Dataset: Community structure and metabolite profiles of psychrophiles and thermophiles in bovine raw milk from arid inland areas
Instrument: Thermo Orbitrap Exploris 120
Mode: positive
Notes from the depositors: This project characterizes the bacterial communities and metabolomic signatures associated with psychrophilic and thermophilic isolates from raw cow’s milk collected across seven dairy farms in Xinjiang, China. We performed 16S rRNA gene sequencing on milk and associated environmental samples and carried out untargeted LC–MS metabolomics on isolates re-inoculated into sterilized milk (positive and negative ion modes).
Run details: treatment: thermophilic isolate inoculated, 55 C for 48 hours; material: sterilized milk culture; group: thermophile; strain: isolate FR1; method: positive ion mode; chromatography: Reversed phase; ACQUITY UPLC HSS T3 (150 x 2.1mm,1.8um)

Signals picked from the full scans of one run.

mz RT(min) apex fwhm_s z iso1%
544.4089 5.70 2.2e5 5 - -
566.4024 5.70 1.2e5 5 2 67
544.3511 5.70 3.5e5 2 1 45
464.3335 5.70 2.3e5 7 2 79
330.5010 5.70 1.0e5 3 - -
566.3330 5.71 3.8e5 3 1 29
412.3074 5.71 3.0e5 3 2 56
382.3301 5.71 2.6e5 2 1 28
384.3121 5.71 1.6e5 3 2 57
255.1600 5.71 1.6e5 2 - -
442.8223 5.71 1.3e5 6 - -
492.3471 5.71 1.1e5 3 - -
723.5898 5.72 4.5e5 3 1 49
466.8116 5.72 1.7e5 7 - -
647.4463 5.72 1.2e5 6 - -
203.1800 5.72 6.5e5 3 1 18
221.1907 5.72 1.8e5 3 - -
350.0467 5.72 1.7e5 2 - -
113.0170 5.72 1.4e5 3 - -
112.0210 5.72 1.2e5 7 - -
625.4338 5.73 1.6e5 3 2 42
352.0437 5.73 1.1e5 3 - -
847.5006 5.73 1.1e5 5 - -
442.3206 5.73 2.8e5 7 - -
422.7853 5.73 1.6e5 6 - -
177.0552 5.73 1.3e5 2 - -
433.8072 5.73 1.1e5 6 - -
444.7984 5.74 1.8e5 6 2 53
317.1369 5.74 1.3e5 3 - -
500.3814 5.75 2.0e5 7 1 38
311.1863 5.75 2.0e5 3 - -
331.0033 5.75 1.9e5 3 - -
340.2855 5.75 3.4e5 3 2 50
425.1975 5.75 2.4e5 3 - -
344.3171 5.75 1.9e5 3 1 27
603.4205 5.75 1.8e5 7 2 64
297.1683 5.75 1.7e5 2 - -
302.3063 5.75 1.5e5 4 - -
327.0092 5.75 6.6e5 3 1 11
251.0009 5.75 1.1e5 4 - -
411.7943 5.76 1.1e5 6 - -
343.3330 5.77 3.3e5 2 1 21
452.1542 5.77 3.0e5 3 1 34
447.1989 5.77 2.6e5 3 1 24
219.1387 5.77 1.6e5 3 - -
475.2304 5.77 1.3e5 3 - -
242.2850 5.77 1.1e5 6 - -
371.3288 5.77 2.2e5 3 1 26
581.4076 5.78 2.2e5 7 2 59
934.5767 5.78 1.1e5 2 1 60
338.2680 5.78 2.4e5 2 - -
111.5221 5.78 1.7e5 7 - -
375.3068 5.78 1.5e5 3 2 42
427.2130 5.78 1.4e5 5 - -
314.3065 5.78 4.8e5 3 1 23
778.5553 5.78 2.0e5 6 1 39
456.3548 5.78 2.0e5 5 - -
181.0865 5.78 1.1e5 4 - -
100.0114 5.79 5.6e5 19 - -
345.6052 5.79 3.1e5 9 3 72
286.3114 5.79 2.6e5 3 1 27
184.9861 5.79 2.0e5 50 - -
558.2316 5.79 1.6e5 3 - -
407.3033 5.79 1.2e5 3 - -
419.3032 5.80 6.0e5 2 1 44
796.5719 5.80 3.3e5 2 1 46
563.1866 5.80 3.2e5 3 1 32
751.5138 5.80 2.9e5 2 1 48
374.3643 5.80 2.6e5 3 1 24
372.1579 5.80 2.5e5 3 1 20
658.4760 5.80 2.2e5 2 2 59
414.2166 5.80 2.1e5 2 - -
236.1070 5.80 1.1e5 2 - -
387.1945 5.80 4.7e5 2 1 15
636.4626 5.80 3.6e5 2 2 63
734.5294 5.80 2.6e5 6 - -
559.3946 5.80 2.6e5 6 2 60
409.1764 5.80 2.1e5 2 - -
131.5338 5.80 1.3e5 37 - -
476.3268 5.80 1.3e5 8 - -
739.4834 5.80 1.2e5 5 - -
449.3494 5.80 1.1e5 1 - -
335.2343 5.81 1.5e5 2 - -
358.3328 5.81 1.4e5 3 - -
237.1857 5.81 1.3e5 9 - -
605.8996 5.81 1.1e5 9 - -
638.9400 5.81 1.7e5 3 2 103
400.7720 5.81 1.3e5 6 2 49
627.9488 5.81 1.2e5 2 - -
614.4495 5.82 5.4e5 2 2 78
616.9266 5.82 3.2e5 3 2 78
302.1220 5.82 2.4e5 3 - -
605.9362 5.82 1.8e5 3 2 56
347.1713 5.82 1.6e5 2 - -
735.5319 5.82 1.2e5 7 - -
594.9137 5.82 5.5e5 3 2 64
578.4203 5.82 1.3e5 3 2 68
583.9227 5.83 2.5e5 3 2 73
583.8869 5.83 1.6e5 8 2 76
561.9095 5.83 4.3e5 3 2 75
325.3225 5.83 1.4e5 2 - -
556.4069 5.84 2.4e5 2 2 65
536.8717 5.84 2.3e5 2 - -
209.1543 5.84 2.1e5 2 - -
537.8827 5.84 2.0e5 5 - -
558.8845 5.84 1.4e5 3 - -
561.8746 5.84 2.5e5 5 2 68
412.3283 5.84 1.2e5 5 - -
539.8962 5.85 6.4e5 2 2 51
534.3938 5.85 2.5e5 3 2 71
468.3548 5.85 1.7e5 4 2 82
446.3411 5.85 1.3e5 4 - -
242.2850 5.85 1.1e5 5 - -
281.1393 5.85 4.8e5 3 1 15
537.3810 5.85 4.3e5 7 1 23
539.8625 5.85 4.2e5 3 2 58
512.3808 5.85 3.2e5 2 2 58
490.3671 5.85 2.9e5 3 2 36
990.7326 5.85 2.9e5 2 1 67
397.2020 5.85 2.8e5 3 - -
473.2662 5.85 2.4e5 3 - -
514.8586 5.85 2.4e5 3 - -
135.0808 5.85 2.3e5 3 - -
676.4662 5.85 1.8e5 5 - -
191.1799 5.85 1.6e5 2 - -
369.3522 5.85 1.1e5 20 - -
201.1644 5.85 1.0e5 5 - -
217.1593 5.85 1.0e5 3 - -
846.4448 5.86 6.5e5 2 1 57
515.3678 5.86 5.2e5 6 - -
493.8565 5.86 3.0e5 7 - -
295.1184 5.86 2.6e5 2 - -
458.2553 5.86 2.4e5 2 - -
867.3738 5.86 2.4e5 2 1 63
119.0836 5.86 2.1e5 2 - -
701.4614 5.86 2.0e5 2 - -
515.2767 5.86 1.5e5 3 - -
446.2549 5.86 1.3e5 2 - -
481.8544 5.86 1.3e5 2 - -
503.8673 5.86 1.1e5 2 - -
517.8485 5.86 5.8e5 3 2 62
119.0858 5.86 4.6e5 3 - -
470.8325 5.86 2.4e5 3 - -
459.8414 5.86 1.6e5 3 - -
299.1498 5.86 1.1e5 2 - -
946.7063 5.87 7.4e5 2 1 56
495.8344 5.87 6.2e5 5 2 63
744.5437 5.87 4.6e5 2 1 48
492.8456 5.87 2.9e5 2 - -
130.0502 5.87 2.4e5 177 - -
678.9451 5.87 1.6e5 4 - -
448.8191 5.87 1.5e5 3 - -
346.2361 5.87 1.4e5 2 - -
918.6744 5.87 1.2e5 2 - -
766.5245 5.87 6.0e5 3 1 53
474.3231 5.87 3.2e5 6 - -
654.4549 5.87 2.4e5 5 2 83
723.4433 5.87 1.6e5 3 - -
676.9692 5.87 1.5e5 5 - -
300.3271 5.87 1.0e5 3 - -
924.6608 5.88 2.8e5 2 1 60
515.8696 5.88 2.7e5 7 2 35
616.4656 5.88 1.4e5 3 - -
493.3548 5.88 5.6e5 6 1 21
385.8043 5.88 5.0e5 2 2 39
352.3195 5.88 1.5e5 3 - -
671.9851 5.88 1.4e5 2 - -
279.2853 5.88 1.0e5 8 - -
407.8174 5.88 6.7e5 3 2 46
880.6349 5.88 4.1e5 3 1 42
646.4753 5.88 3.9e5 6 - -
394.3175 5.88 3.0e5 2 2 64
439.3907 5.88 1.9e5 2 - -
874.6480 5.88 1.5e5 3 - -
363.7914 5.88 1.5e5 2 - -
836.6092 5.89 5.8e5 2 1 51
396.3464 5.89 2.1e5 2 - -
618.9438 5.89 2.0e5 2 2 53
830.6214 5.89 1.9e5 3 - -
422.3124 5.89 1.4e5 2 - -
654.5168 5.89 1.3e5 3 - -
610.4907 5.89 1.0e5 2 - -
473.8211 5.89 5.1e5 7 - -
649.4701 5.89 3.1e5 2 2 72
374.7819 5.89 3.0e5 3 2 45
418.3906 5.89 2.2e5 3 - -
651.9479 5.89 1.9e5 3 2 48
742.5713 5.89 1.5e5 3 - -
792.5828 5.90 5.9e5 2 1 43
627.4572 5.90 5.8e5 3 2 84
704.5293 5.90 4.5e5 4 1 35
632.4409 5.90 3.3e5 4 2 57
596.9306 5.90 2.7e5 3 2 69
656.9322 5.90 2.0e5 5 2 57
634.9197 5.90 2.0e5 6 2 74
698.5429 5.90 1.5e5 4 - -
700.5188 5.90 1.3e5 1 - -
498.3101 5.90 1.2e5 1 - -
496.8380 5.90 1.0e5 4 - -
607.9215 5.90 5.9e5 3 2 78
748.5561 5.90 4.7e5 3 1 39
660.5039 5.90 4.5e5 3 1 41
629.9347 5.90 3.9e5 3 2 58
591.4283 5.90 1.8e5 2 - -
301.1655 5.90 1.6e5 4 - -
613.4413 5.90 1.3e5 2 2 56
346.2236 5.90 1.2e5 4 - -
278.2100 5.91 3.9e5 3 - -
616.4780 5.91 3.4e5 2 1 35
318.1920 5.91 2.7e5 4 - -
647.4787 5.91 1.4e5 5 - -
454.3150 5.91 1.2e5 5 - -
593.9048 5.91 1.2e5 5 2 98
574.9176 5.91 4.3e5 3 2 73
596.5021 5.91 1.3e5 3 - -
435.3126 5.91 1.2e5 2 - -
549.8794 5.92 2.8e5 3 2 52
569.4151 5.92 2.7e5 2 2 61
113.0600 5.92 1.7e5 5 - -
252.1238 5.92 1.7e5 3 - -
596.8994 5.92 1.5e5 1 2 66
552.9043 5.92 6.7e5 3 2 58
471.3417 5.92 6.2e5 6 1 19
506.4430 5.92 5.3e5 2 1 34
462.4168 5.92 2.7e5 3 - -
612.9061 5.92 2.5e5 7 - -
572.4513 5.92 2.2e5 3 - -
571.8919 5.92 2.1e5 5 2 57
651.4309 5.92 1.5e5 7 - -
528.4254 5.92 1.4e5 2 - -
602.4492 5.93 4.0e5 6 1 35
610.4288 5.93 3.7e5 7 2 78
547.4021 5.93 3.4e5 2 2 58
449.8303 5.93 2.8e5 7 - -
574.8864 5.93 2.1e5 3 2 86
459.3492 5.93 1.4e5 4 - -
297.2433 5.93 1.2e5 10 - -
253.1441 5.93 1.1e5 2 - -
588.4135 5.93 4.0e5 8 1 29
552.8735 5.93 3.8e5 3 2 59
290.2100 5.93 3.6e5 2 - -
525.3889 5.93 2.9e5 3 2 68
268.2280 5.93 2.8e5 3 - -
538.8881 5.93 1.0e5 3 - -
471.8434 5.94 3.3e5 6 - -
527.8668 5.94 2.7e5 3 2 57
613.4079 5.94 1.8e5 7 - -
251.1650 5.94 1.6e5 3 - -
516.8747 5.94 1.3e5 2 - -
530.8602 5.94 4.6e5 3 2 64
503.3755 5.94 3.6e5 3 2 41
505.8532 5.94 3.4e5 2 2 56
481.3624 5.94 2.4e5 3 2 59
494.8620 5.94 1.9e5 3 - -
579.9023 5.94 1.6e5 6 - -
454.2841 5.94 1.5e5 6 - -
611.4316 5.94 1.4e5 7 - -
577.2022 5.94 1.2e5 4 - -
751.6217 5.94 1.0e5 1 - -
972.7223 5.95 6.5e5 2 1 51
508.8470 5.95 5.6e5 3 2 63
376.3145 5.95 2.5e5 3 - -
461.8271 5.95 2.1e5 3 2 44
607.4046 5.95 1.6e5 7 - -
720.5123 5.95 1.5e5 2 - -
432.3014 5.95 1.1e5 5 - -
449.3284 5.95 6.5e5 7 1 16
451.8069 5.95 5.0e5 8 2 63
425.1974 5.95 1.8e5 3 - -
531.8632 5.95 1.3e5 4 2 84
476.2973 5.95 1.3e5 6 - -
437.3360 5.95 1.0e5 3 - -
242.2850 5.96 6.4e5 3 1 19
288.2543 5.96 5.0e5 2 - -
328.3221 5.96 3.2e5 2 - -
303.1348 5.96 2.9e5 2 - -
483.8403 5.96 2.7e5 3 2 66
950.6775 5.96 2.3e5 3 1 74
472.8488 5.96 1.7e5 3 - -
439.8140 5.96 1.6e5 3 - -
688.2342 5.96 1.5e5 2 - -
450.8354 5.96 1.3e5 3 - -
408.0706 5.96 1.2e5 1 - -
994.7047 5.96 1.2e5 2 - -
602.4173 5.96 1.0e5 5 - -
486.8337 5.96 4.8e5 3 2 57
427.3152 5.96 4.5e5 6 - -
590.8931 5.96 3.4e5 7 2 63
389.2336 5.96 3.4e5 3 - -
411.2156 5.96 1.9e5 3 - -
676.4892 5.96 1.6e5 3 - -
191.1801 5.96 1.3e5 4 - -
900.6644 5.96 1.3e5 3 - -
398.8122 5.97 5.9e5 2 2 41
330.3015 5.97 5.4e5 3 1 22
558.4230 5.97 4.2e5 5 1 36
358.3328 5.97 2.8e5 3 - -
464.8207 5.97 2.8e5 3 2 61
576.5088 5.97 2.0e5 20 - -
632.4621 5.97 2.0e5 1 - -
406.0734 5.97 1.3e5 3 - -
410.2885 5.97 1.1e5 4 - -
906.6514 5.97 4.2e5 2 1 46
851.4003 5.97 3.2e5 2 1 62
209.1906 5.97 3.1e5 4 - -
407.3253 5.97 3.0e5 3 2 52
856.6374 5.97 1.8e5 3 1 63
571.3874 5.97 1.3e5 6 - -
335.2208 5.97 1.1e5 3 - -
281.1392 5.97 1.1e5 1 - -
636.5057 5.97 1.1e5 4 - -
381.2069 5.97 1.0e5 8 - -
862.6250 5.98 6.0e5 3 1 46
429.7929 5.98 4.6e5 7 2 49
314.3065 5.98 4.6e5 3 1 19
768.5892 5.98 2.3e5 4 - -
376.7990 5.98 2.3e5 2 - -
432.2698 5.98 1.7e5 6 2 42
453.1689 5.98 1.6e5 3 - -
563.3785 5.98 1.6e5 6 - -
272.2230 5.98 1.5e5 2 - -
421.2796 5.98 1.1e5 5 - -
119.0860 5.98 1.0e5 3 - -
728.0032 5.98 1.0e5 8 - -
675.4928 5.98 1.0e5 17 - -
238.2173 5.98 6.5e5 3 1 18
566.4022 5.98 6.0e5 7 2 61
387.7901 5.98 2.8e5 4 2 43
569.3808 5.98 2.5e5 7 - -
812.6123 5.98 2.4e5 4 - -
544.4082 5.98 2.4e5 2 - -
724.5586 5.98 1.9e5 4 1 42
588.4371 5.98 1.7e5 2 - -
461.3241 5.98 1.4e5 1 - -
191.1436 5.98 1.3e5 3 - -
680.5324 5.98 1.3e5 3 - -
183.0810 5.99 6.6e5 3 - -
818.5985 5.99 6.0e5 3 1 50
515.2643 5.99 4.0e5 2 1 30
588.9169 5.99 3.5e5 6 - -
234.1627 5.99 1.4e5 2 - -
347.2569 5.99 1.3e5 4 - -
774.5713 6.00 6.1e5 3 1 40
730.5447 6.00 5.8e5 4 1 38
568.8801 6.00 4.9e5 7 1 25
235.1336 6.00 2.4e5 3 - -
557.8889 6.00 2.4e5 4 2 66
549.3756 6.00 1.3e5 8 - -
388.2757 6.00 1.0e5 4 - -
312.3271 6.00 5.8e5 4 1 22
544.8907 6.00 5.3e5 6 - -
686.5191 6.00 4.9e5 4 1 33
500.3814 6.00 4.7e5 2 - -
642.4933 6.00 3.9e5 3 1 37
427.8168 6.00 2.2e5 5 - -
705.4900 6.00 2.1e5 6 2 66
388.3434 6.00 1.9e5 4 - -
632.4392 6.00 1.5e5 4 - -
257.1156 6.00 1.4e5 5 - -
547.8701 6.00 1.2e5 6 - -
528.4249 6.00 1.1e5 2 - -
441.1921 6.00 1.1e5 4 - -
727.5018 6.00 1.0e5 6 - -
456.3545 6.00 3.0e5 3 1 32
598.4672 6.00 2.7e5 3 1 37
412.3286 6.00 2.7e5 3 - -
571.3575 6.00 1.0e5 6 - -
373.2574 6.01 1.7e5 2 - -
554.4409 6.01 1.5e5 3 - -
560.3669 6.01 1.1e5 2 - -
407.7798 6.02 2.9e5 6 2 49
219.1750 6.02 2.8e5 4 - -
797.5254 6.02 1.4e5 7 1 55
426.3231 6.02 1.4e5 3 2 67
417.2831 6.02 1.4e5 2 - -
737.4589 6.02 2.1e5 3 - -
368.3019 6.02 1.6e5 2 - -
536.3762 6.02 1.6e5 7 - -
396.7888 6.02 1.4e5 7 - -
546.8668 6.02 6.3e5 7 2 48
402.3591 6.02 4.5e5 2 1 29
792.5703 6.02 4.2e5 6 1 43
514.3965 6.02 3.2e5 6 - -
683.4755 6.02 2.3e5 7 2 77
527.3606 6.02 1.4e5 8 - -
519.3516 6.02 1.4e5 7 - -
344.2803 6.02 1.3e5 3 - -
318.2414 6.02 1.1e5 6 - -
544.3879 6.03 7.2e5 7 1 22
523.3791 6.03 1.9e5 6 - -
278.2487 6.03 1.3e5 5 - -
535.8758 6.03 2.2e5 8 - -
685.9532 6.03 1.8e5 9 - -
410.2577 6.03 1.4e5 6 - -
549.3444 6.03 1.3e5 6 2 72
516.8415 6.03 1.2e5 5 - -
432.2396 6.03 1.0e5 3 - -
268.3007 6.04 1.6e5 3 - -
339.1237 6.04 1.8e5 2 - -
505.3497 6.04 1.5e5 6 - -
